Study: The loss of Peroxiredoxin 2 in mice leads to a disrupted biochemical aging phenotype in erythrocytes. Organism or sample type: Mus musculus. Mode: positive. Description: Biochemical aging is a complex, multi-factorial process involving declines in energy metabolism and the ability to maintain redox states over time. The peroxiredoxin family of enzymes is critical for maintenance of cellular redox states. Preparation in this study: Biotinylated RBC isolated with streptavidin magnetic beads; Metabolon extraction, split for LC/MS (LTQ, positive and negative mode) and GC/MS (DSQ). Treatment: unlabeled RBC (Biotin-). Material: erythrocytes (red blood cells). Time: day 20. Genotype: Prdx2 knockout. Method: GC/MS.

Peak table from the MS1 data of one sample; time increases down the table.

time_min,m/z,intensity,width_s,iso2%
5.09,157.0,6.9e4,2,-
5.09,186.3,1.3e5,2,-
5.10,56.1,9.1e4,3,-
5.10,87.5,6.7e4,2,-
5.10,84.1,6.7e4,1,-
5.11,85.2,1.4e5,1,-
5.11,145.6,6.7e4,2,-
5.11,146.5,2.6e5,1,-
5.11,216.1,1.4e5,1,-
5.11,133.1,1.2e5,1,-
5.11,58.2,8.2e4,2,-
5.11,69.0,2.0e5,4,-
5.11,231.3,1.6e5,1,-
5.11,267.1,9.8e4,2,-
5.11,131.1,8.0e4,3,-
5.12,188.2,1.4e5,2,-
5.12,71.2,7.1e4,2,-
5.13,209.2,7.9e4,1,-
5.13,190.1,7.2e4,2,-
5.13,204.3,6.3e4,1,-
5.14,72.1,2.9e5,4,-
5.14,203.9,6.7e4,1,-
5.14,102.2,6.9e4,1,-
5.15,119.9,7.7e4,2,-
5.15,190.8,7.0e4,1,-
5.17,209.2,1.0e5,1,-
5.17,55.1,7.4e4,1,-
5.18,281.4,6.9e4,3,-
5.18,66.0,6.7e4,3,-
5.19,68.8,1.0e5,3,-
5.19,120.1,8.9e4,5,-
5.21,206.6,2.5e5,2,-
5.21,208.2,1.2e5,10,-
5.21,114.3,1.0e5,1,-
5.21,117.2,6.9e4,1,-
5.21,115.1,2.1e5,1,-
5.22,76.0,1.2e5,3,-
5.22,50.4,6.6e4,1,-
5.22,146.0,7.7e4,2,-
5.23,72.2,2.3e5,2,-
